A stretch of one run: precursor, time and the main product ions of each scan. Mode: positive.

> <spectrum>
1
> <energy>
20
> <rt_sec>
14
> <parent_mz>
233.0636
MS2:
174.0680/100, 174.0599/100,
159.0848/71, 157.0676/56,
133.0996/44
//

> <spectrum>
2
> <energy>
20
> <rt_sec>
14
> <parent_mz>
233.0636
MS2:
201.0887/43, 188.0764/47,
174.0708/78, 158.0768/47,
158.0695/41, 145.0379/64,
141.0693/39, 131.0491/45,
130.0791/51, 129.0642/43,
116.0618/43, 115.0540/100,
115.0454/49, 108.9804/41
//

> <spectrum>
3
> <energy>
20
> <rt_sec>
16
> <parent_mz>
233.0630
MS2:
233.0604/25, 201.0933/20,
161.0270/25, 158.0732/20,
146.0354/19, 145.0589/50,
144.0624/21, 141.0695/100,
140.0528/21, 131.0766/65,
129.0712/42, 117.0685/20,
116.0605/34, 115.0560/31
//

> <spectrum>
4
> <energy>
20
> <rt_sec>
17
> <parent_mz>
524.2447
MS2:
385.1828/17, 219.1108/46,
219.0990/97, 207.0754/31,
207.0629/12, 195.1093/17,
189.0863/17, 177.0918/100,
176.9995/28, 163.0764/34,
147.0428/12, 137.0616/22,
133.0514/14, 121.0639/17
//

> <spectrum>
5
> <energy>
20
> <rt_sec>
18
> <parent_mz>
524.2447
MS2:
410.7386/12, 331.1541/6,
221.1168/17, 219.1126/10,
219.1024/40, 207.0776/7,
177.1670/7, 177.0916/100,
176.0722/6, 163.0795/19,
147.0456/8, 137.0623/14,
129.0587/8, 129.0471/14
//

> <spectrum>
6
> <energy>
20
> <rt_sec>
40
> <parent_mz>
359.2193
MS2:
356.3181/7, 293.2148/10,
289.1764/100, 289.1574/13,
237.1837/15, 196.9402/9,
116.9824/15
//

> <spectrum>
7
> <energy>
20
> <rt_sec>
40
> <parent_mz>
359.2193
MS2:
359.2215/92, 325.1481/16,
293.2208/12, 290.1778/25,
289.2108/12, 289.1819/100,
175.9939/35, 109.1030/14
//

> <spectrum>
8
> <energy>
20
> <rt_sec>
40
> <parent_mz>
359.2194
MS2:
316.2295/100, 290.1524/16,
289.1792/77, 289.1609/86,
289.1422/18, 151.0358/17,
118.8928/19
//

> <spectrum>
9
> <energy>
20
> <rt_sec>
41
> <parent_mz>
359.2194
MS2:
359.2221/96, 343.1441/9,
341.1962/11, 293.2053/10,
290.1918/10, 290.1803/11,
289.1928/27, 289.1735/100,
247.1571/12, 180.9790/11,
173.1262/8, 128.0647/10,
119.0827/10
//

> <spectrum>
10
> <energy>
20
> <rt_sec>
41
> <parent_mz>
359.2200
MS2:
359.2182/40, 315.2458/4,
315.1888/6, 301.2515/5,
293.2100/13, 291.1930/4,
290.1973/6, 290.1734/5,
289.1782/100, 245.1777/4,
243.0681/5
//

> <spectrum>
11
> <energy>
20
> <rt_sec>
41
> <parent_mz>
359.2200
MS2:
359.2227/100, 291.1959/12,
291.1819/8, 290.1793/13,
290.1516/8, 289.1840/10,
289.1615/15, 282.9908/13
//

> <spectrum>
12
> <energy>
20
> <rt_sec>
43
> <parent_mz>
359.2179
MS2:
348.7092/11, 345.2178/15,
289.1838/100, 289.1700/57,
245.2076/13, 231.1427/13,
203.1354/30, 156.8960/15,
133.1087/11
//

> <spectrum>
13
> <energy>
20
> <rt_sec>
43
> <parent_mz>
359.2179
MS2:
359.2230/5, 315.2340/5,
293.1385/4, 292.2002/4,
291.1930/4, 290.1709/4,
289.1822/37, 289.1559/100,
111.0274/7
//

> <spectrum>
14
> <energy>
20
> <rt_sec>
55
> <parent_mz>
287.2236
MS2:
177.1667/36, 175.1557/30,
159.1152/25, 158.1237/33,
157.0982/100, 143.0896/30,
135.1225/78, 135.1145/26,
121.1050/63, 121.0461/27,
117.0734/49, 109.1017/25,
107.0907/34, 105.0660/78
//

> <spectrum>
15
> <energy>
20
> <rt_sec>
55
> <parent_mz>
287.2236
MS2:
269.2141/27, 215.1649/46,
185.1365/64, 171.1194/30,
164.1549/31, 159.0843/30,
155.1533/100, 135.1208/31,
135.0862/30, 133.1047/30,
131.0880/27, 110.1054/48,
107.0867/75, 105.0750/30
//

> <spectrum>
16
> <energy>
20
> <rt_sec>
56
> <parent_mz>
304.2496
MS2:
181.1248/100, 177.1282/53,
167.1079/64, 164.9210/60,
159.1204/89, 153.0981/57,
151.1466/60, 145.1024/91,
135.1162/75, 119.0507/62,
109.1092/62, 109.1014/57,
109.0649/47, 107.0540/55
//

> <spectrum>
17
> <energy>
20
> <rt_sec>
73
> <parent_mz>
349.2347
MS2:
349.2377/100, 304.1558/30,
294.1113/33, 173.1335/40,
107.0877/37, 105.0706/37
//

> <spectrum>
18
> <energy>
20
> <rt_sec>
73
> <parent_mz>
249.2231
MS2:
191.1774/67, 182.1567/33,
161.1267/33, 149.1167/31,
147.1139/31, 136.1495/31,
135.1246/30, 120.0993/71,
107.0920/53, 107.0864/100,
105.0596/36
//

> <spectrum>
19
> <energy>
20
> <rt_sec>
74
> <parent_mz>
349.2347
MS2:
349.2306/100, 134.0478/12,
107.0891/21
//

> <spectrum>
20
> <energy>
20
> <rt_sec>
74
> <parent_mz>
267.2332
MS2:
198.1449/11, 191.1891/32,
172.0917/13, 159.1090/15,
137.0876/30, 133.0995/18,
123.1222/22, 122.1014/16,
119.0935/27, 111.0832/15,
109.1031/100, 109.0693/12,
109.0281/11, 107.0917/34
//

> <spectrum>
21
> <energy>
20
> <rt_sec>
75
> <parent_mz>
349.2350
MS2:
298.6161/90, 289.5820/58,
205.1100/100, 170.3709/58
//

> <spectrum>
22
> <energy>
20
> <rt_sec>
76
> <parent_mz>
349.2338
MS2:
217.1136/86, 155.0650/100,
147.1143/67
//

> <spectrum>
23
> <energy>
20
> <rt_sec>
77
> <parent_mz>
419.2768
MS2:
419.2828/100, 401.2630/4,
363.2339/8, 359.2562/4,
359.2308/4, 358.2631/5,
341.2425/5, 317.2328/6,
284.2493/4, 271.0529/4,
149.0250/9, 148.1185/11,
125.0272/8, 125.0163/6
//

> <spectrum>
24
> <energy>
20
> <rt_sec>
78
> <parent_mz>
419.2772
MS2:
419.2819/100, 414.8417/6,
401.2729/7, 284.0804/6,
259.0587/7, 216.8715/27,
133.0953/5, 127.1099/6,
111.0443/6
//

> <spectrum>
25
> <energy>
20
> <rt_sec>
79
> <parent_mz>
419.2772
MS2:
419.2797/100, 359.2800/4,
359.2475/4, 341.2611/4,
340.2249/3, 317.2595/7,
317.2335/3, 271.0580/3,
195.0657/4, 175.0396/3,
147.1134/8, 119.0861/3,
110.0890/3
//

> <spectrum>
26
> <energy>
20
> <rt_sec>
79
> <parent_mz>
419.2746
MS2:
419.2779/100, 359.2341/5,
359.1817/5, 341.2568/8,
331.2105/5, 317.2420/7,
299.2602/5, 271.9923/8,
261.8069/6, 241.1684/7,
171.1451/5, 171.1361/5,
125.0734/5, 117.0666/4
//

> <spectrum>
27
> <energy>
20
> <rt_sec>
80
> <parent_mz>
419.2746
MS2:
419.2684/100, 359.2644/4,
341.2346/5, 319.2567/5,
317.2534/16, 279.7592/9,
279.1886/5, 271.0510/3,
257.0581/3, 253.1884/4,
177.1527/3, 171.1377/12,
143.1120/3, 107.0910/3
//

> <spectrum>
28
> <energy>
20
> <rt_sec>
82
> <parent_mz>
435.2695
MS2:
350.2137/8, 349.1958/14,
348.0074/9, 347.1856/100,
307.1524/22, 224.1104/10,
196.0622/14, 195.0633/38,
182.0556/37, 175.1073/9,
140.0480/11, 139.0389/26,
125.0242/32, 109.0271/8
//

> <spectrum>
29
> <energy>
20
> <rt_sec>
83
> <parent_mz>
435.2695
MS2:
435.2707/28, 417.2750/37,
375.2522/28, 347.1808/100,
333.2463/33, 252.1313/22,
251.1308/27, 224.1088/100,
224.0910/30, 195.0630/53,
182.0587/77, 182.0470/23,
125.0308/38, 122.0317/57
//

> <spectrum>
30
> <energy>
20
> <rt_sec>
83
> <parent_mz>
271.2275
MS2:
193.1197/20, 183.1273/32,
161.1409/37, 151.1145/24,
137.1044/37, 135.0281/100,
133.1098/30, 131.0925/32,
121.1098/20, 120.0891/25,
119.0830/33, 109.0987/44,
107.0917/20, 106.0776/21
//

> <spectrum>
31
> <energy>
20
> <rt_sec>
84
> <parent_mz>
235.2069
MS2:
217.1967/30, 194.1579/36,
149.1319/29, 147.1170/100,
137.0923/33, 135.1056/35,
131.0783/39, 129.0774/58,
123.1164/42, 121.1043/29,
121.0621/41, 119.0870/67,
107.0875/77, 105.0716/73
//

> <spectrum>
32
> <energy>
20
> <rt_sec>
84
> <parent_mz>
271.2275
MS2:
257.0792/42, 218.2068/55,
217.1983/26, 187.1463/29,
171.1196/34, 169.1183/33,
137.1278/100, 135.1271/95,
133.0979/25, 129.0739/68,
119.0922/29, 109.0995/73,
105.0639/97, 101.0559/28
//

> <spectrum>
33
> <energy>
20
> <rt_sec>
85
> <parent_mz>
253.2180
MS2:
218.1902/35, 175.1440/100,
151.0860/68, 149.1269/30,
147.1190/38, 133.0979/48,
123.1200/82, 123.1151/32,
123.0831/52, 121.1067/57,
119.0869/90, 113.9773/33,
109.1005/75, 105.0694/38
//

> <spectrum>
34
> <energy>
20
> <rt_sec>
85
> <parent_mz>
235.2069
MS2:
218.1995/70, 175.1611/96,
161.1305/44, 151.1500/47,
149.1312/79, 149.0167/39,
133.1125/96, 133.0986/37,
123.1217/68, 120.0749/37,
119.0885/95, 112.9723/100,
107.0855/63, 102.0631/44
//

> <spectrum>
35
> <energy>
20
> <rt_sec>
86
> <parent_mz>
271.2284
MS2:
254.0997/38, 229.1922/24,
217.1931/27, 211.1152/39,
179.1793/27, 175.1559/39,
145.1049/34, 137.0891/49,
134.1107/100, 132.0883/39,
119.0769/24, 111.0718/27,
105.0718/27
//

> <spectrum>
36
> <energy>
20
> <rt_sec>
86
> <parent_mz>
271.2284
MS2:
195.1200/46, 187.1488/61,
180.0960/98, 173.0546/63,
157.0988/100, 153.9898/51,
145.1085/49, 135.1123/46,
114.9499/44
//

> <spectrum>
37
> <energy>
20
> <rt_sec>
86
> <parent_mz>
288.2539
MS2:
235.2026/75, 219.1944/42,
193.1993/49, 191.1774/34,
175.1317/44, 147.1186/34,
137.1314/44, 133.1050/51,
123.1173/100, 121.1049/44,
107.0894/62, 107.0814/39,
103.0543/47, 101.0471/53
//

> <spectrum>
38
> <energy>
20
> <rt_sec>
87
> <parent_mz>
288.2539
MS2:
217.1939/93, 185.1362/51,
177.1627/31, 161.0533/27,
155.1427/46, 151.1158/34,
149.1355/39, 125.1028/37,
121.1016/30, 109.1041/100,
109.0620/28, 106.0704/40,
101.0615/52
//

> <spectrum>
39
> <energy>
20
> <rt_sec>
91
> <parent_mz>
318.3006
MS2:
300.3091/25, 300.2755/37,
265.2756/27, 265.2563/41,
262.2591/27, 252.2815/24,
199.0740/25, 180.9148/28,
157.0996/24, 121.0907/31,
109.1041/100, 105.0720/79
//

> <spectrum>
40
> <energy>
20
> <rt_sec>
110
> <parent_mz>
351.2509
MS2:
175.1418/70, 173.1407/100,
121.0981/67, 109.0998/85
//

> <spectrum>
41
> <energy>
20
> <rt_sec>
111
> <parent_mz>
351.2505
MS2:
351.2533/100, 210.1837/11,
197.0826/22, 191.1752/16,
131.0866/27, 130.0797/11,
121.0652/29, 116.0621/28,
113.0630/16, 113.0539/12,
108.0448/11, 105.0645/12,
105.0378/10, 103.0741/15
//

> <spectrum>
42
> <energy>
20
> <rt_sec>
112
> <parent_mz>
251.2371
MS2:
191.0813/58, 152.0669/100,
149.0763/65, 108.0993/90
//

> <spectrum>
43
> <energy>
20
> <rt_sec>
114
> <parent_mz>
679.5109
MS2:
352.2484/17, 351.2512/100
//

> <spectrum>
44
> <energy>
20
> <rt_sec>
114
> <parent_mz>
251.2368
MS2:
175.1118/71, 163.1508/100,
107.0486/57
//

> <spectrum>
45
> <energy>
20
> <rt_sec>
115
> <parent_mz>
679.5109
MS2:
353.2606/9, 352.2587/12,
351.2520/100
//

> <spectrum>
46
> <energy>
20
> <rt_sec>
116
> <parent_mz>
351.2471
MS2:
295.2867/34, 295.2712/38,
294.1962/36, 258.2288/68,
191.1832/100, 158.9119/51,
147.1178/36, 136.1201/38,
109.1066/40, 105.0711/36
//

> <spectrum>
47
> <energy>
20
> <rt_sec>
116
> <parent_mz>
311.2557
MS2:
231.1304/41, 213.1674/45,
149.1256/50, 147.1124/59,
138.9709/41, 135.1163/91,
118.0423/55, 114.0664/100,
113.1010/64, 109.0997/43,
108.0909/75, 107.0855/59,
103.0564/45
//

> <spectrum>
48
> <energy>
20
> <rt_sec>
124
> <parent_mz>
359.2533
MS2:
359.2500/54, 322.2310/50,
282.2600/50, 251.2106/39,
198.9309/67, 143.0929/100,
109.0439/37
//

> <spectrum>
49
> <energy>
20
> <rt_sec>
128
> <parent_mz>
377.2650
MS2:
317.2545/50, 183.1163/64,
159.1177/55, 158.0925/64,
149.0487/52, 149.0182/100,
113.0580/71, 110.0681/45,
107.0810/60
//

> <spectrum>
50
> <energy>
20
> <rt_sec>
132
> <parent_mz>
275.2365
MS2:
184.0757/31, 149.0257/14,
121.1038/19, 117.0722/100,
108.0576/19
//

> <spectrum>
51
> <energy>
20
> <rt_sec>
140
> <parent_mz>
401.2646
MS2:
246.0514/27, 177.0952/31,
149.0215/35, 129.0187/24,
125.0221/100, 111.0846/27,
107.0796/88
//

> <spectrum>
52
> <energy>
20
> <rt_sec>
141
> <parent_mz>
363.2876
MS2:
210.0678/100, 197.1922/24,
188.1581/38, 173.1403/24,
145.1055/84, 144.0898/22,
143.0879/29, 131.0855/65,
130.0827/24, 122.0651/27,
121.0938/44, 111.0629/21,
109.1048/21, 107.0847/38
//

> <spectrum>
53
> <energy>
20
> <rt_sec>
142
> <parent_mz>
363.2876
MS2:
279.1000/43, 271.2425/80,
215.1886/41, 160.1199/100,
143.0849/39, 135.1171/41,
133.1005/37, 131.0676/41,
121.1024/59, 119.0917/71,
109.0513/51, 107.0859/71,
105.0718/43
//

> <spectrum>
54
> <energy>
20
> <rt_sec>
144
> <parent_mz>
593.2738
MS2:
593.2750/100, 535.2643/4,
534.2591/11, 533.2649/12,
533.2420/16, 506.2277/2,
505.2238/3, 473.2432/2,
462.2324/3, 461.2391/9,
460.2306/8, 447.2199/3,
431.1924/3, 385.3389/2
//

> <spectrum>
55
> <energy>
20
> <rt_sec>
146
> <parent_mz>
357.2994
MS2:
152.0800/43, 137.1310/77,
135.1230/95, 133.0997/61,
131.0889/34, 124.1208/53,
123.1209/99, 121.1063/76,
113.0625/76, 111.0790/40,
109.1052/100, 109.0990/69,
107.0977/40, 107.0827/43
//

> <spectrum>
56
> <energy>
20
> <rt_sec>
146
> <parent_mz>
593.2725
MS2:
593.2724/100, 551.2728/2,
534.2513/12, 533.2621/13,
517.2634/3, 477.2263/3,
475.3700/2, 474.2497/3,
460.2516/2, 460.2292/13,
452.2096/2, 403.2045/2,
323.0521/4, 205.1941/2
//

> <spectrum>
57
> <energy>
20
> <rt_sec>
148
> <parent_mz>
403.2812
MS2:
403.2771/100, 361.3358/1,
307.2820/1, 301.2523/1,
177.1691/1, 126.0223/1,
125.0230/11, 121.0749/1,
119.0810/3, 111.0471/2,
108.0934/1, 106.0686/1,
101.0638/1
//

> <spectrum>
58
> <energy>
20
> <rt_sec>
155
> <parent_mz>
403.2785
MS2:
369.2891/18, 289.2811/11,
226.1475/14, 225.1787/16,
205.0075/51, 163.1129/12,
137.0343/11, 126.0223/12,
125.0225/100, 114.0683/21,
113.0564/18
//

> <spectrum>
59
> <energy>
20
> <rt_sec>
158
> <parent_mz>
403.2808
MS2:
403.2747/100, 347.1964/11,
321.2478/14, 302.2482/13,
181.1183/30, 178.1219/11,
175.1367/11, 149.0264/40,
149.0208/18, 138.0665/33,
129.0579/21, 127.1049/25,
125.0203/37, 109.1003/11
//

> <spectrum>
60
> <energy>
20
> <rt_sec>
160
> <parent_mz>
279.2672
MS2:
279.2712/94, 183.0323/70,
165.1642/38, 149.0332/41,
149.0157/84, 138.9354/48,
135.1127/39, 123.0845/28,
121.1053/51, 121.0896/27,
107.0850/100
//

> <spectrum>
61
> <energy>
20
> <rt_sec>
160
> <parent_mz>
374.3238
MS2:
302.8186/3, 298.2877/16,
297.2749/36, 280.2773/23,
279.2717/100, 149.1358/6,
135.1203/4, 135.1121/4,
125.1245/8, 121.0990/5,
109.1066/4, 109.0976/5,
107.0857/3
//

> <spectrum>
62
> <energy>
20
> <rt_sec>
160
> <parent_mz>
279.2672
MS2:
279.2642/100, 210.9908/16,
210.1302/8, 201.0489/12,
149.0276/33, 141.1225/8,
135.1186/21, 134.0891/50,
121.1058/37, 111.1147/8,
110.1003/22, 109.1025/17,
108.0891/12, 107.0779/17
//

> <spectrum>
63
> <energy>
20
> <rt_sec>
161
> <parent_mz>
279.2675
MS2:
279.2717/54, 210.1279/7,
174.8769/9, 167.0352/8,
149.0321/8, 135.1140/20,
134.1082/13, 134.0948/100,
121.0491/12, 110.1104/12,
109.0996/50, 107.0910/37,
107.0846/67, 106.0609/8
//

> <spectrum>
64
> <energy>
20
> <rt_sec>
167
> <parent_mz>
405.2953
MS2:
391.0716/59, 345.2705/47,
324.2821/78, 223.1467/47,
200.8624/42, 196.1094/47,
173.1280/57, 137.0199/42,
125.0233/100, 125.0174/52,
115.0389/52, 114.0986/45
//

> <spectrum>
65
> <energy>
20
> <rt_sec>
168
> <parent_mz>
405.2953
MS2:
349.3172/29, 323.3074/29,
221.1762/26, 205.2062/26,
149.0270/100, 134.1110/36,
132.0945/39, 125.0267/38,
125.0182/26, 121.1077/30,
107.0907/29
//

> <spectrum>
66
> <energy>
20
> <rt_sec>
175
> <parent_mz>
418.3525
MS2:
323.2944/40, 283.2839/17,
264.2888/17, 201.1096/31,
137.1346/52, 135.1188/25,
125.1266/24, 123.1233/40,
123.1147/82, 111.1210/100,
110.1037/39, 110.0991/17,
109.1087/65, 101.0609/17
//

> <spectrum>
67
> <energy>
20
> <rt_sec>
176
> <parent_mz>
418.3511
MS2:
342.2915/15, 323.3015/26,
281.2797/16, 263.2797/13,
248.9155/11, 167.0681/13,
149.0286/13, 147.1260/12,
137.1344/15, 123.1159/52,
111.1171/100, 110.1060/12,
109.1030/70, 106.0768/10
//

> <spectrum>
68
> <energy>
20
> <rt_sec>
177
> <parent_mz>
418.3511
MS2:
342.3141/18, 341.3122/36,
324.2969/23, 323.2876/17,
250.1964/14, 145.1048/44,
142.9328/55, 137.1305/49,
127.1108/53, 123.1139/26,
112.1181/30, 111.1214/22,
111.1160/53, 109.0985/100
//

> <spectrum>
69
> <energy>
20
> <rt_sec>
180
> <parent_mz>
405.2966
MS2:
367.3220/75, 318.1586/49,
267.1987/34, 229.0549/36,
203.0408/36, 187.1457/42,
179.1050/68, 161.1020/56,
155.0731/34, 149.0211/31,
149.0138/61, 135.1104/49,
133.0995/42, 125.0169/100
//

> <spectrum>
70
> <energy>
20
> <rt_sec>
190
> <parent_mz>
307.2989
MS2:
268.1281/100, 163.0368/23,
142.9413/15, 111.0481/35
//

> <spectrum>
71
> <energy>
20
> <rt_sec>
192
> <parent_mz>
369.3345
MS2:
281.0660/24, 250.9656/51,
237.2740/40, 149.0269/23,
147.0695/29, 129.0559/32,
112.0483/50, 111.1217/38,
111.0497/76, 111.0418/56,
110.1081/27, 109.1055/100,
109.0992/62, 101.0561/26
//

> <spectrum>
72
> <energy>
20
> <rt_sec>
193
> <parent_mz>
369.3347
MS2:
189.1690/13, 158.9024/11,
147.0652/17, 129.0585/40,
129.0505/47, 129.0422/100,
124.1210/13, 111.0451/34,
111.0378/25, 109.1061/44,
109.1009/11, 101.0697/25,
101.0609/14, 101.0555/11
//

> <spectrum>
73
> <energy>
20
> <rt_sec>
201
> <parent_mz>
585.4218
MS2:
585.4188/100, 567.4225/18,
234.1416/11, 213.1740/9,
213.1603/7, 178.1355/8,
174.1474/14, 170.1065/9,
157.1145/7, 157.1029/15,
143.0867/11, 133.1040/23,
121.1030/12, 119.0867/11
//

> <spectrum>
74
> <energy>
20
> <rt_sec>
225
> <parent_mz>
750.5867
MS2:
322.2831/25, 321.2807/100,
317.2410/3, 303.2691/13,
277.2867/4, 264.1306/4,
235.1745/4, 195.1395/13,
184.0783/9, 184.0709/5,
175.1586/10, 161.1471/5,
123.1177/5, 113.0620/4
//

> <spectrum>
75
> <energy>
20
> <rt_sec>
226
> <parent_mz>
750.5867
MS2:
322.2987/16, 322.2827/20,
321.3933/4, 321.3159/8,
321.2802/100, 211.1345/5,
195.1484/6, 195.1370/8,
184.0768/8, 169.1163/6,
159.1238/4, 135.1187/7,
119.0889/4, 107.0879/6
//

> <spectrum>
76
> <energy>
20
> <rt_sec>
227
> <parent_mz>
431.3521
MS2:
413.3290/31, 287.2183/30,
219.1380/46, 193.0871/50,
191.1024/36, 181.0892/30,
175.1169/41, 168.0735/55,
167.0694/100, 166.0924/80,
165.1004/36, 165.0880/61,
151.0806/88, 133.1031/31
//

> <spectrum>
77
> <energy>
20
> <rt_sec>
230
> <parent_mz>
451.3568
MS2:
451.3600/26, 227.1073/11,
213.0916/11, 209.1004/9,
197.0969/10, 196.0910/7,
188.0747/7, 187.0774/100,
185.0941/12, 171.0909/9,
157.0616/12, 153.0734/8,
151.1470/9, 142.0795/8
//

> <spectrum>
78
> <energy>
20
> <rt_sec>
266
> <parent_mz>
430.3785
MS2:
430.3804/31, 205.1218/12,
177.0893/5, 166.0926/17,
165.0912/100, 164.0830/24,
149.0970/3, 137.1013/4,
137.0958/8, 136.1030/3,
136.0895/7
//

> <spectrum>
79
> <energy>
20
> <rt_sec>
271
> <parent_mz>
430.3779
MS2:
303.2263/4, 206.1282/7,
205.1284/13, 190.1027/5,
177.0932/4, 165.0921/100,
164.1165/4, 164.0835/27,
163.1148/6, 149.1006/8,
137.0985/4, 136.0892/15,
121.1056/7, 109.1066/4
//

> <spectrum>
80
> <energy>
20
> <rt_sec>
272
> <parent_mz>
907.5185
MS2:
907.5118/29, 631.2200/23,
630.2245/37, 629.2215/78,
628.2217/19, 628.1953/6,
600.2188/5, 599.2005/9,
598.1964/13, 597.1957/34,
571.2051/27, 570.2045/52,
569.2050/100, 541.2099/9
//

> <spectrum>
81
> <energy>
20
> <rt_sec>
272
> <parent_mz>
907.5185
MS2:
907.5245/26, 631.2222/16,
630.2266/48, 629.2239/87,
628.2359/8, 628.2076/14,
599.1920/8, 598.2139/8,
598.1910/7, 597.1981/31,
571.2065/18, 571.1827/6,
570.2066/42, 569.2006/100
//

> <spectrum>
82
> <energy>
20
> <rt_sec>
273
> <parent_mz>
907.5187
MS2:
907.5198/32, 631.2261/15,
630.2252/39, 629.2216/81,
628.2148/19, 601.2287/5,
599.2020/8, 598.1964/17,
597.1990/29, 571.2022/22,
570.2054/52, 569.2005/100,
542.2082/4, 541.2019/7
//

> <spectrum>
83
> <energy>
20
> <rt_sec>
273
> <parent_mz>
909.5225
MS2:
909.5262/26, 632.2265/12,
631.2222/40, 630.2260/85,
629.2255/49, 628.2222/9,
599.2133/9, 599.1764/14,
598.2048/20, 597.1991/20,
572.2062/13, 571.2035/49,
570.2051/100, 569.2013/77
//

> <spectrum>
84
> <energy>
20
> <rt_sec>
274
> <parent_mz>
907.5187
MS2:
907.5175/29, 632.2323/4,
631.2249/16, 630.2275/43,
629.2222/84, 628.2319/13,
628.2073/9, 599.1925/7,
598.1981/19, 597.1995/30,
571.2079/24, 570.2066/53,
569.2021/100, 541.2152/8
//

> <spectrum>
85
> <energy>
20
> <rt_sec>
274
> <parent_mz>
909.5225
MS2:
909.5226/22, 632.2172/16,
631.2225/35, 630.2261/76,
629.2225/51, 628.2175/8,
599.2017/18, 598.1986/31,
598.1651/6, 597.1965/14,
572.2189/7, 571.2045/53,
570.2028/100, 569.2021/72
//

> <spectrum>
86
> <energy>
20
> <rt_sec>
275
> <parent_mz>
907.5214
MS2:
907.5218/31, 631.2285/16,
630.2252/51, 629.2230/85,
628.2175/22, 599.2044/7,
598.1993/17, 597.2020/44,
571.2123/15, 571.1810/9,
570.2073/54, 569.2033/100,
542.2045/6, 541.2003/12
//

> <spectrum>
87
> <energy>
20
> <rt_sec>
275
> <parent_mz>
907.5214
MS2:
907.5195/28, 631.2297/12,
631.2026/7, 630.2256/42,
629.2195/84, 628.2149/23,
600.2028/5, 599.1855/18,
598.1942/14, 597.2009/35,
571.2083/22, 570.2065/56,
569.2029/100, 541.2062/6
//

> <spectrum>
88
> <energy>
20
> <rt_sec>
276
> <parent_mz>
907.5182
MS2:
907.5181/30, 631.2142/12,
630.2294/50, 629.2241/88,
628.2250/15, 628.1985/14,
598.1926/14, 597.2057/21,
597.1774/11, 571.2078/25,
570.2290/10, 570.1990/44,
570.1772/13, 569.1997/100
//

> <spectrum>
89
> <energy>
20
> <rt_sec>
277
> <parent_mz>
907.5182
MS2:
907.5087/34, 630.2499/15,
630.2190/41, 629.2214/79,
628.2313/10, 628.2062/17,
599.1991/15, 598.1946/18,
597.2004/32, 571.1991/22,
570.2067/63, 570.1802/22,
569.2014/100, 541.2061/9
//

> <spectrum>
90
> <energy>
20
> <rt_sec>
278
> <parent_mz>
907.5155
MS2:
907.5200/40, 631.2293/10,
630.2186/36, 630.1930/19,
629.2371/38, 629.2106/92,
628.2194/24, 597.2091/19,
597.1760/13, 571.2332/11,
571.2072/30, 570.2036/50,
569.1971/100, 506.2513/16
//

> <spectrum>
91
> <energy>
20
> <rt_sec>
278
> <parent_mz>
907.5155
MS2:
907.5251/51, 631.2014/19,
630.2208/94, 629.2385/42,
629.2109/52, 629.1850/20,
628.2306/18, 628.2116/36,
600.2003/21, 599.2136/21,
597.1934/75, 570.2109/74,
569.2177/100, 569.1924/74
//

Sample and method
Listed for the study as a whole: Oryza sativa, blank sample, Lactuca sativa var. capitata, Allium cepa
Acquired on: Waters Xevo G2 Q-Tof
Sample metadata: tissue: pericarp; organism: Persea americana
Project: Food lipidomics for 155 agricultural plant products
